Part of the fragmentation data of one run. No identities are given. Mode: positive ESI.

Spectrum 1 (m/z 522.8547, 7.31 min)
{{283.263, 1.00}  {284.267, 0.17}}

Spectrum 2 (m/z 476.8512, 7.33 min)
{{133.086, 0.05}  {283.263, 1.00}  {284.265, 0.24}}

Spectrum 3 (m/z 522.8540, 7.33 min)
{{133.086, 0.04}  {283.263, 1.00}  {284.266, 0.22}}

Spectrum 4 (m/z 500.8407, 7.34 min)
{{283.263, 1.00}  {284.266, 0.16}}

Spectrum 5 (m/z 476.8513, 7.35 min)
{{133.085, 0.04}  {283.262, 1.00}  {284.266, 0.23}}

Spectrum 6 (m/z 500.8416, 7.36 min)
{{283.262, 1.00}  {284.267, 0.22}}

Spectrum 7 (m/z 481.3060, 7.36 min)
{{283.262, 1.00}  {284.265, 0.30}  {285.268, 0.06}  {481.304, 0.48}}

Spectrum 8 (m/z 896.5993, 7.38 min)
{{283.262, 0.06}  {284.266, 0.09}  {285.268, 0.04}  {286.271, 0.01}  {892.645, 0.01}  {893.641, 0.01}  {896.600, 1.00}}

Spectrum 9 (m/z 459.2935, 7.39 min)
{{82.077, 0.07}  {93.080, 0.06}  {97.031, 0.05}  {112.083, 0.06}  {121.100, 0.12}  {123.078, 0.06}  {123.116, 0.12}  {133.085, 0.07}  {149.132, 0.07}  {151.083, 0.06}  {168.115, 0.05}  {175.156, 0.06}  {179.068, 0.07}  {223.112, 0.06}  {234.162, 0.06}  {253.167, 0.06}  {283.263, 1.00}  {284.266, 0.30}  {333.193, 0.06}  {347.075, 0.06}  {377.209, 0.10}  {385.354, 0.06}  {409.372, 0.05}  {421.244, 0.06}  {441.279, 0.05}  {457.323, 0.06}  {459.289, 0.21}}

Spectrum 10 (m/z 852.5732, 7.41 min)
{{133.090, 0.02}  {137.133, 0.01}  {155.191, 0.01}  {159.108, 0.02}  {177.113, 0.02}  {184.073, 0.02}  {190.119, 0.03}  {198.134, 0.01}  {209.113, 0.02}  {213.110, 0.03}  {227.126, 0.02}  {272.128, 0.02}  {281.177, 0.02}  {283.263, 0.13}  {284.268, 0.08}  {285.268, 0.04}  {311.295, 0.02}  {312.303, 0.03}  {312.337, 0.02}  {313.281, 0.01}  {327.205, 0.02}  {353.216, 0.02}  {394.228, 0.01}  {423.194, 0.02}  {477.218, 0.02}  {515.749, 0.02}  {589.390, 0.02}  {606.071, 0.02}  {611.426, 0.02}  {749.494, 0.01}  {841.720, 0.02}  {849.477, 0.02}  {849.564, 0.02}  {850.527, 0.02}  {850.580, 0.03}  {852.575, 1.00}}

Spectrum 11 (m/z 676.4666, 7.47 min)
{{86.105, 0.03}  {95.081, 0.03}  {109.101, 0.04}  {123.080, 0.05}  {139.116, 0.03}  {144.076, 0.03}  {155.113, 0.03}  {161.132, 0.03}  {177.114, 0.03}  {183.103, 0.04}  {184.076, 0.05}  {187.147, 0.05}  {189.113, 0.05}  {205.127, 0.05}  {255.145, 0.03}  {257.143, 0.03}  {283.174, 0.03}  {283.262, 0.11}  {284.266, 0.07}  {297.278, 0.05}  {298.276, 0.03}  {309.202, 0.04}  {311.289, 0.07}  {379.208, 0.05}  {383.213, 0.03}  {391.201, 0.03}  {421.240, 0.04}  {473.293, 0.03}  {495.438, 0.04}  {529.281, 0.03}  {552.329, 0.03}  {617.458, 0.05}  {673.447, 0.03}  {674.394, 0.03}  {674.432, 0.10}  {676.468, 1.00}}

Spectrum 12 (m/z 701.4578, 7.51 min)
{{87.040, 0.07}  {89.060, 0.08}  {111.114, 0.07}  {122.112, 0.06}  {133.085, 0.27}  {137.063, 0.05}  {149.097, 0.07}  {157.077, 0.06}  {161.096, 0.08}  {177.110, 0.20}  {183.060, 0.06}  {221.138, 0.10}  {223.131, 0.08}  {227.127, 0.08}  {245.139, 0.05}  {267.265, 0.08}  {283.262, 0.19}  {311.292, 1.00}  {312.296, 0.18}  {321.245, 0.06}  {325.211, 0.05}  {339.325, 0.09}  {343.204, 0.06}  {421.254, 0.09}  {474.342, 0.07}  {541.375, 0.06}  {657.409, 0.06}  {663.440, 0.06}  {666.144, 0.06}  {675.424, 0.07}  {699.454, 0.09}}

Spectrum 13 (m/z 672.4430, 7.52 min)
{{87.047, 0.04}  {89.060, 0.15}  {125.097, 0.05}  {133.086, 0.13}  {177.111, 0.08}  {184.069, 0.04}  {188.095, 0.05}  {283.172, 0.05}  {283.267, 0.12}  {284.271, 0.04}  {311.294, 1.00}  {312.296, 0.21}  {313.301, 0.04}  {333.186, 0.08}  {339.327, 0.12}  {421.241, 0.06}  {443.372, 0.04}  {527.343, 0.04}  {672.435, 0.05}}

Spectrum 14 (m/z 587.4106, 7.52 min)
{{95.054, 0.05}  {133.086, 0.06}  {161.061, 0.03}  {172.104, 0.04}  {177.111, 0.06}  {183.122, 0.04}  {189.114, 0.03}  {190.163, 0.04}  {196.074, 0.04}  {225.076, 0.04}  {244.114, 0.04}  {245.191, 0.04}  {261.154, 0.04}  {264.130, 0.03}  {265.179, 0.03}  {279.151, 0.04}  {283.261, 0.04}  {284.265, 0.12}  {289.123, 0.03}  {297.278, 0.09}  {309.281, 0.05}  {311.304, 0.05}  {313.270, 0.05}  {315.143, 0.04}  {317.171, 0.08}  {321.140, 0.04}  {327.142, 0.04}  {331.153, 0.04}  {395.318, 0.04}  {425.254, 0.04}  {425.751, 0.04}  {509.320, 0.06}  {560.357, 0.04}  {561.348, 0.05}  {569.532, 0.04}  {587.413, 1.00}}

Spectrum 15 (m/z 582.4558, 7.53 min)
{{110.102, 0.05}  {113.133, 0.05}  {117.095, 0.06}  {131.080, 0.05}  {133.089, 0.14}  {139.074, 0.05}  {140.062, 0.05}  {149.095, 0.06}  {149.136, 0.05}  {150.096, 0.06}  {157.083, 0.05}  {177.115, 0.05}  {189.090, 0.05}  {191.109, 0.06}  {197.135, 0.06}  {209.120, 0.06}  {241.165, 0.06}  {243.098, 0.07}  {251.083, 0.06}  {265.161, 0.06}  {283.261, 1.00}  {284.265, 0.16}  {297.278, 0.08}  {298.281, 0.06}  {311.300, 0.05}  {313.282, 0.05}  {331.265, 0.05}  {377.277, 0.05}  {400.245, 0.06}  {436.302, 0.05}  {456.305, 0.05}  {461.270, 0.06}  {565.423, 0.06}  {569.340, 0.07}  {580.376, 0.06}  {580.622, 0.06}}

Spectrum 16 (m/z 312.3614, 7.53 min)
{{95.089, 0.09}  {105.042, 0.07}  {161.096, 0.04}  {190.160, 0.06}  {231.139, 0.07}  {268.296, 0.05}  {312.362, 1.00}}

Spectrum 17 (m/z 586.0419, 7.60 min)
{{89.062, 0.08}  {111.082, 0.07}  {121.102, 0.07}  {125.132, 0.06}  {133.084, 0.10}  {135.115, 0.06}  {157.090, 0.06}  {175.152, 0.06}  {177.112, 0.19}  {195.141, 0.06}  {227.127, 0.07}  {261.140, 0.07}  {283.176, 0.10}  {283.257, 0.12}  {287.149, 0.06}  {289.161, 0.06}  {311.293, 1.00}  {312.300, 0.36}  {313.296, 0.10}  {333.172, 0.06}  {333.211, 0.08}  {377.216, 0.16}  {429.296, 0.10}  {439.368, 0.06}  {463.239, 0.06}  {583.400, 0.07}}

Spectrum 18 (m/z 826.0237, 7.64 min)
{{95.087, 0.06}  {109.101, 0.06}  {113.062, 0.07}  {133.085, 0.22}  {145.096, 0.05}  {151.074, 0.07}  {159.099, 0.07}  {160.110, 0.05}  {177.112, 0.10}  {184.069, 0.12}  {205.122, 0.05}  {221.133, 0.07}  {227.133, 0.05}  {241.124, 0.05}  {283.180, 0.06}  {283.261, 0.20}  {284.267, 0.06}  {311.222, 0.05}  {311.294, 1.00}  {312.297, 0.44}  {313.300, 0.08}  {333.193, 0.05}  {377.168, 0.06}  {415.228, 0.06}  {423.301, 0.08}  {424.294, 0.05}  {425.336, 0.05}  {486.367, 0.05}  {495.340, 0.05}  {504.335, 0.10}  {794.494, 0.08}  {814.512, 0.06}  {822.542, 0.07}  {823.558, 0.12}  {824.512, 0.05}  {826.021, 0.60}}

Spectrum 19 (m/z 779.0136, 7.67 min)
{{133.086, 0.06}  {177.112, 0.06}  {283.264, 0.05}  {311.295, 1.00}  {312.298, 0.26}  {421.293, 0.04}  {776.524, 0.05}  {777.023, 0.04}}

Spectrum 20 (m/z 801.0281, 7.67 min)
{{89.061, 0.10}  {111.081, 0.05}  {131.070, 0.05}  {133.087, 0.07}  {177.111, 0.11}  {221.137, 0.04}  {283.265, 0.10}  {311.295, 1.00}  {312.297, 0.23}  {313.301, 0.04}  {421.242, 0.07}  {797.502, 0.04}  {798.536, 0.14}  {799.044, 0.16}}

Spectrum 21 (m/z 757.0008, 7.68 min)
{{133.086, 0.08}  {177.112, 0.05}  {311.294, 1.00}  {312.298, 0.24}}

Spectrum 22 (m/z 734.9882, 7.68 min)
{{133.086, 0.08}  {177.112, 0.06}  {311.294, 1.00}  {312.297, 0.24}}

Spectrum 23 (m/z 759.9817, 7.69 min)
{{89.061, 0.07}  {133.085, 0.09}  {283.261, 0.08}  {311.294, 1.00}  {312.298, 0.26}  {313.301, 0.06}  {377.216, 0.04}  {759.981, 0.49}}

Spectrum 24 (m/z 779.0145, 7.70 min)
{{89.060, 0.11}  {95.083, 0.04}  {102.073, 0.06}  {115.057, 0.04}  {133.085, 0.15}  {135.086, 0.04}  {143.109, 0.05}  {149.129, 0.07}  {154.149, 0.05}  {177.114, 0.11}  {184.072, 0.05}  {187.115, 0.05}  {239.144, 0.05}  {243.120, 0.05}  {265.161, 0.05}  {281.141, 0.06}  {283.263, 0.41}  {284.267, 0.13}  {285.270, 0.05}  {293.210, 0.06}  {297.196, 0.05}  {309.270, 0.06}  {311.293, 1.00}  {312.299, 0.43}  {313.305, 0.06}  {327.191, 0.05}  {443.519, 0.05}  {519.317, 0.05}  {523.366, 0.07}  {529.345, 0.05}  {677.387, 0.05}  {721.533, 0.05}  {775.496, 0.10}  {776.527, 0.27}  {776.937, 0.06}  {777.026, 0.48}}

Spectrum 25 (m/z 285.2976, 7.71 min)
{{88.075, 0.23}  {93.070, 0.55}  {93.962, 0.25}  {102.093, 0.47}  {105.064, 0.26}  {116.108, 0.48}  {123.098, 0.30}  {130.121, 0.25}  {130.140, 0.25}  {145.148, 0.28}  {147.043, 0.25}  {174.106, 0.36}  {178.173, 0.32}  {243.145, 0.29}  {285.298, 1.00}}

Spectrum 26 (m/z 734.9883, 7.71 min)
{{89.061, 0.06}  {133.087, 0.11}  {177.111, 0.06}  {311.295, 1.00}  {312.297, 0.23}}

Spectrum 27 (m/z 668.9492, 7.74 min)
{{133.086, 0.05}  {311.295, 1.00}  {312.298, 0.22}}

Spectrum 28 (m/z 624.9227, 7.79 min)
{{133.086, 0.04}  {311.294, 1.00}  {312.297, 0.22}}

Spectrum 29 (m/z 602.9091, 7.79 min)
{{311.294, 1.00}  {312.297, 0.20}}

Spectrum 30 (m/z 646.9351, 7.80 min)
{{89.061, 0.05}  {133.086, 0.06}  {311.294, 1.00}  {312.297, 0.27}}

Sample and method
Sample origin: Homo sapiens
Mass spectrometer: maXis
Sample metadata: material: face skin swab; method: reverse phase C18, ESI positive, maXis Impact HD; time: clinic visit; extract: methanol 100%; treatment: immunosuppressant therapy after organ transplant; clinical group: transplant recipients, chronic illness; side: Left
Data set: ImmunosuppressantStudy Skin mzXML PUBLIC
